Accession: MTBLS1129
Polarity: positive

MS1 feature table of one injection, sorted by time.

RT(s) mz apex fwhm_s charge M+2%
181 167.013 1.9e4 110 - -
181 272.933 9.9e3 26 - -
181 539.958 8.6e3 2 3 -
181 241.999 2.6e3 6 - -
182 508.027 9.7e3 3 - -
182 507.774 8.5e3 3 2 -
182 496.279 4.1e3 2 3 -
182 676.698 3.7e3 3 3 -
182 809.436 2.8e3 2 1 -
182 608.385 7.0e3 2 1 -
182 783.855 5.2e3 3 2 -
182 613.337 3.1e3 2 - -
184 646.842 4.9e3 2 2 -
184 418.727 3.3e3 3 2 -
184 570.581 4.4e3 2 3 -
185 689.315 3.1e3 2 - -
185 689.112 2.7e3 2 - -
185 251.023 3.8e3 2 - -
185 264.051 2.9e3 3 - -
185 491.941 4.3e3 2 - -
185 334.974 3.3e3 2 - -
185 264.055 2.9e3 3 - -
185 556.989 1.3e4 3 3 -
185 652.412 4.3e3 2 1 -
185 834.975 3.3e3 3 2 -
185 569.636 3.2e3 2 3 -
186 427.482 2.8e3 2 2 -
186 326.069 3.4e3 2 - -
186 675.103 2.9e3 2 - -
186 674.901 2.7e3 2 - -
187 539.298 6.5e3 2 3 -
187 640.309 3.1e3 3 2 -
187 497.211 2.0e4 2 3 -
187 745.314 6.9e3 3 2 -
187 509.860 4.6e3 3 3 -
187 484.563 4.5e3 2 3 -
187 737.326 4.0e3 2 2 -
187 491.886 3.1e3 2 3 -
187 764.287 2.6e3 2 2 -
187 451.217 1.7e4 2 1 -
187 452.226 3.6e3 2 - -
187 552.306 3.2e3 3 2 -
187 373.160 2.9e3 3 - -
188 470.759 5.8e3 2 2 -
188 245.086 3.9e3 2 - -
188 655.887 7.3e3 2 2 -
188 422.552 3.2e3 2 3 -
188 274.968 3.2e3 10 - -
189 273.166 2.0e4 4 1 -
189 692.866 3.8e3 2 2 -
189 229.142 1.9e4 6 1 -
189 713.420 1.1e4 2 1 -
189 724.344 5.6e3 2 2 -
189 771.906 2.9e3 3 2 -
189 291.111 2.6e3 7 - -
190 559.344 5.4e3 2 - -
190 357.213 4.4e3 3 2 -
190 173.080 3.6e3 3 - -
190 968.915 2.7e3 2 2 -
190 229.139 1.8e4 3 1 -
190 260.185 1.1e4 3 1 -
190 217.107 7.5e3 3 - -
190 875.012 3.8e3 2 - -
190 572.831 3.2e3 2 2 -
190 167.549 3.5e3 83 - -
190 358.713 3.2e3 3 2 -
190 204.104 3.0e3 2 - -
191 241.105 5.7e3 2 - -
191 863.205 3.3e3 3 - -
191 219.896 2.7e3 5 - -
191 863.605 7.6e3 3 - -
191 863.407 6.5e3 2 1 -
191 864.010 4.5e3 2 - -
192 863.810 7.4e3 3 - -
192 864.210 3.0e3 3 - -
192 236.073 2.6e3 2 - -
192 838.398 8.0e3 3 - -
192 838.599 5.1e3 2 - -
192 282.903 4.1e3 27 - -
192 845.787 3.6e3 2 - -
192 274.965 3.3e3 4 - -
192 845.385 3.1e3 3 - -
192 837.995 1.5e4 2 - -
192 838.196 1.3e4 2 - -
192 837.796 1.3e4 3 1 -
192 272.933 9.7e3 14 - -
192 837.596 5.5e3 3 - -
192 845.586 4.5e3 2 - -
192 188.069 3.3e3 4 - -
192 940.399 2.8e3 2 2 -
193 271.114 6.4e3 2 - -
193 534.551 3.2e3 2 2 -
193 854.810 1.0e4 3 - -
193 854.609 8.7e3 2 1 -
193 503.786 6.4e3 2 - -
193 503.535 4.9e3 3 2 -
193 452.225 3.3e3 2 - -
193 145.002 2.7e3 5 - -
193 671.042 2.6e3 3 3 -
194 855.012 7.9e3 2 - -
194 855.212 6.0e3 2 - -
194 854.410 5.1e3 2 - -
194 862.402 3.0e3 2 - -
194 553.673 3.1e3 5 - -
194 553.876 2.6e3 2 - -
195 843.407 1.9e4 2 - -
195 843.205 1.7e4 2 1 -
195 843.608 1.6e4 2 - -
195 843.808 1.1e4 2 - -
195 851.197 4.0e3 2 - -
195 850.794 3.6e3 3 - -
195 851.394 2.7e3 2 - -
195 843.006 7.5e3 2 1 -
195 850.998 4.2e3 3 - -
195 850.802 3.4e3 3 - -
195 818.198 2.0e4 2 - -
195 825.383 9.4e3 3 - -
195 687.823 3.2e3 2 3 -
195 824.981 3.0e3 2 1 -
195 822.388 2.8e3 2 - -
196 817.393 1.5e4 2 1 -
196 472.021 1.5e4 2 1 9
196 825.181 7.5e3 2 - -
196 825.585 6.8e3 3 - -
196 825.785 4.3e3 2 - -
196 389.020 3.4e3 3 - -
196 487.993 3.1e3 3 - -
196 215.050 1.9e4 3 - -
196 411.007 8.0e3 2 1 -
196 367.041 6.8e3 3 1 -
196 622.349 4.1e3 2 2 -
196 445.084 3.9e3 3 - -
196 595.962 2.9e3 3 - -
196 464.025 2.8e3 3 - -
196 901.031 3.1e3 2 - -
196 900.831 2.9e3 2 - -
196 900.631 2.8e3 3 - -
196 118.064 5.8e3 2 - -
196 89.507 2.8e3 218 - -
197 259.203 1.2e4 2 - -
197 553.779 4.3e3 3 2 -
198 203.063 8.8e3 4 - -
198 553.532 3.3e3 3 2 -
198 256.168 3.3e3 2 - -
198 736.447 1.2e4 2 1 -
198 758.426 1.2e4 2 1 -
198 315.077 4.7e3 3 - -
198 406.651 4.2e3 2 2 -
199 819.044 4.6e3 4 - -
199 285.131 5.9e3 2 - -
200 869.811 5.1e3 3 - -
200 725.016 5.0e3 2 2 -
200 869.613 4.9e3 3 - -
200 369.145 4.1e3 2 - -
200 846.566 4.0e3 2 - -
200 724.849 3.9e3 3 3 -
200 725.345 3.0e3 2 - -
200 713.949 3.0e3 4 - -
200 909.943 2.9e3 4 - -
200 939.847 1.5e4 5 - -
200 987.726 1.4e4 2 1 -
200 987.475 1.3e4 2 2 -
200 185.114 1.2e4 2 - -
200 279.092 7.7e3 51 - -
200 988.226 6.4e3 2 - -
200 987.225 5.8e3 2 - -
200 870.014 4.5e3 3 - -
200 870.214 3.8e3 3 - -
200 850.061 3.5e3 1 - -
200 705.726 3.3e3 4 - -
200 797.775 2.9e3 2 - -
200 797.973 2.8e3 2 - -
200 682.793 2.7e3 3 - -
200 651.132 1.4e4 5 - -
200 939.739 1.1e4 5 3 -
200 705.558 1.1e4 4 - -
200 651.287 7.9e3 4 - -
200 939.625 7.3e3 5 3 -
200 846.468 6.9e3 4 - -
200 772.692 4.5e3 5 - -
200 712.080 4.4e3 4 - -
200 744.771 4.0e3 2 - -
200 282.907 3.6e3 3 - -
200 247.086 3.3e3 3 - -
200 939.516 2.8e3 4 1 -
201 846.165 2.3e4 4 - -
201 650.975 1.8e4 4 - -
201 769.608 1.3e4 3 - -
201 846.367 1.1e4 5 - -
201 118.065 5.7e3 2 - -
201 766.705 5.1e3 3 - -
201 849.862 4.3e3 4 - -
201 944.066 3.1e3 5 - -
201 858.410 1.9e4 2 1 -
201 846.266 1.7e4 4 - -
201 858.608 1.7e4 2 - -
201 715.510 1.6e4 2 - -
201 858.811 1.1e4 2 - -
201 715.175 5.4e3 3 1 -
201 830.677 5.0e3 4 - -
201 767.010 3.5e3 3 - -
201 866.401 3.2e3 3 - -
201 819.251 2.8e3 3 - -
201 274.968 2.7e3 2 - -
201 906.096 2.7e3 6 - -
201 858.210 1.6e4 3 1 -
201 772.442 1.5e4 3 1 11
201 715.342 1.1e4 3 3 -
201 715.844 9.7e3 2 - -
201 859.009 6.2e3 2 - -
201 858.008 6.2e3 2 - -
201 866.200 5.1e3 2 - -
201 866.001 5.0e3 2 - -
201 865.797 4.6e3 2 - -
201 574.358 3.8e3 3 1 -
201 721.833 3.4e3 3 - -
201 712.223 3.0e3 3 - -
201 848.167 3.0e3 3 - -
201 721.668 2.8e3 2 3 -
201 592.368 1.3e4 3 1 -
201 732.452 6.1e3 3 1 -
201 840.586 4.9e3 3 - -
201 840.791 3.8e3 2 - -
201 556.348 2.7e3 3 - -
201 996.506 2.6e3 4 - -
202 694.169 2.1e4 2 - -
202 240.150 1.7e4 2 1 -
202 833.201 1.6e4 2 - -
202 693.999 1.6e4 2 3 -
202 694.501 1.2e4 2 - -
202 832.396 1.1e4 2 1 -
202 693.834 7.2e3 2 - -
202 940.296 6.8e3 6 - -
202 840.388 6.6e3 2 - -
202 840.187 5.5e3 2 - -
202 700.491 4.4e3 2 - -
202 700.326 3.1e3 2 3 -
202 839.985 3.0e3 2 - -
202 940.180 1.1e4 5 - -
202 711.866 3.4e3 3 - -
202 942.395 1.5e4 2 2 -
202 257.975 7.0e3 4 - -
202 257.135 4.2e3 2 - -
202 594.296 3.3e3 3 2 -
202 653.898 2.7e3 2 - -
202 628.598 2.7e3 2 3 -
203 641.248 6.8e3 2 3 -
203 594.545 4.4e3 3 2 -
203 998.753 8.1e3 4 - -
203 887.777 3.7e3 4 - -
203 177.955 2.8e3 3 - -
203 887.947 2.8e3 4 - -
203 341.132 3.3e3 2 - -
204 279.096 7.6e3 3 - -
204 755.054 5.9e3 4 - -
204 922.618 4.7e3 4 - -
204 977.915 2.7e3 2 2 -
204 922.501 5.9e3 3 - -
204 726.914 5.8e3 2 - -
204 998.999 4.2e3 3 - -
204 726.666 3.9e3 2 2 -
204 755.236 3.5e3 3 - -
204 830.356 6.1e3 4 - -
204 922.843 3.1e3 4 - -
205 998.875 6.1e3 6 - -
205 922.393 4.0e3 3 - -
205 185.022 8.6e3 46 - -
205 755.148 4.4e3 3 - -
206 203.063 1.1e4 3 - -
206 272.936 9.7e3 4 - -
206 830.664 4.7e3 2 - -
206 215.092 4.3e3 107 - -
206 274.965 3.1e3 8 - -
206 772.199 2.6e3 2 - -
206 758.429 6.9e3 2 1 -
206 805.386 2.1e4 2 1 -
206 805.187 1.9e4 2 1 -
206 805.588 1.6e4 2 - -
206 805.788 1.2e4 2 - -
206 804.987 7.8e3 3 1 -
206 812.974 4.0e3 3 - -
206 718.434 3.7e3 2 1 -
206 812.777 3.4e3 2 - -
207 703.573 4.6e3 13 - -
207 533.340 3.3e3 2 2 -
207 677.649 2.8e3 2 - -
207 177.955 2.8e3 1 - -
207 813.377 2.7e3 3 - -
207 881.221 2.7e3 3 - -
208 615.499 6.2e3 3 1 -
208 513.252 2.8e3 3 3 -
208 615.700 1.0e4 3 - -
208 615.902 9.6e3 3 - -
208 616.100 7.0e3 3 - -
208 769.371 5.6e3 3 2 -
208 769.126 4.2e3 2 2 -
208 555.356 4.4e3 2 2 -
208 616.302 3.2e3 3 - -
208 592.368 3.1e3 2 1 -
208 513.421 2.9e3 3 - -
209 750.462 1.5e4 3 1 8
209 724.853 7.5e3 2 - -
209 869.622 7.1e3 2 - -
209 869.822 7.0e3 2 - -
209 869.423 6.8e3 2 1 -
209 724.684 6.3e3 2 3 -
209 870.023 4.6e3 2 - -
209 725.184 4.5e3 3 - -
209 229.139 4.3e3 8 - -
209 724.522 3.2e3 3 - -
209 869.219 3.0e3 3 1 -
209 177.951 2.7e3 3 - -
209 772.444 6.9e3 3 - -
209 118.123 6.5e3 8 - -
209 844.409 5.0e3 3 - -
209 574.359 4.9e3 3 1 -
209 725.191 4.3e3 3 - -
209 304.247 1.3e4 2 1 -
209 844.009 8.5e3 2 1 -
209 844.209 8.1e3 2 - -
209 732.452 7.6e3 3 1 -
209 843.809 7.5e3 3 - -
209 703.177 2.9e3 2 1 -
209 168.024 2.8e3 34 - -
210 703.344 5.8e3 2 3 -
210 703.845 4.5e3 2 - -
210 844.609 3.6e3 2 - -
210 359.105 3.5e3 3 - -
210 843.610 3.2e3 2 - -
210 147.035 2.6e3 89 - -
210 577.366 6.1e3 2 2 -
210 331.209 1.0e4 4 1 -
210 756.412 5.8e3 2 1 -
210 735.439 2.7e3 3 - -
211 98.985 5.3e3 2 - -
211 718.441 4.2e3 2 1 -
211 316.055 1.5e4 1 - -
211 198.940 1.4e4 47 - -
211 280.100 1.0e4 1 - -
211 100.113 5.3e3 2 - -
211 183.079 3.5e3 2 - -
211 770.424 3.4e3 2 - -
212 599.379 8.1e3 2 2 -
212 590.354 3.3e3 2 1 -
212 572.341 3.3e3 2 - -
212 686.934 6.2e3 3 - -
212 203.034 2.7e3 39 - -
213 171.149 2.1e4 2 1 -
213 112.978 1.2e4 256 - -
213 687.134 6.8e3 3 - -
213 687.335 4.9e3 4 - -
213 687.539 3.6e3 3 - -
213 686.734 3.6e3 3 - -
213 858.415 3.1e3 3 2 -
213 858.665 3.1e3 3 - -
213 279.092 7.7e3 7 - -
213 623.870 2.9e3 1 2 -
213 621.389 9.2e3 2 2 -
214 816.597 5.7e3 3 - -
214 816.999 3.7e3 2 - -
214 816.396 4.8e3 2 - -
214 816.799 4.8e3 3 - -
214 648.768 3.6e3 3 2 -
214 643.404 9.2e3 3 2 -
214 282.903 4.2e3 4 - -
214 645.884 2.9e3 2 - -
215 272.933 9.8e3 2 - -
215 118.123 7.2e3 4 - -
215 154.005 3.4e3 124 - -
215 231.910 6.4e3 8 - -
215 209.201 3.0e3 3 - -
216 665.417 9.8e3 2 2 -
216 449.623 3.1e3 2 3 -
216 667.895 3.0e3 2 2 -
216 706.871 1.6e4 2 2 -
216 613.344 9.8e3 2 2 -
216 725.844 5.0e3 2 2 -
216 733.825 4.3e3 2 2 -
216 717.861 3.3e3 2 2 -
216 714.853 1.4e4 2 2 -
216 476.907 1.3e4 2 3 -
216 771.910 3.7e3 3 2 -
216 970.923 3.7e3 2 1 -
216 489.555 2.8e3 2 3 -
217 687.432 9.6e3 2 2 -
217 236.168 6.9e3 4 1 -
217 464.299 4.6e3 2 3 -
217 689.910 3.0e3 2 2 -
217 725.551 2.6e3 17 1 -
217 432.199 2.6e3 2 - -
217 149.061 2.0e4 2 1 -
217 217.104 9.3e3 3 - -
217 199.130 6.2e3 2 - -
217 295.049 6.1e3 2 1 -
218 732.452 1.8e4 3 1 -
218 118.066 7.9e3 4 - -
218 371.265 4.3e3 24 1 -
218 704.578 3.4e3 21 - -
218 709.446 9.5e3 2 2 -
218 574.358 7.7e3 3 1 -
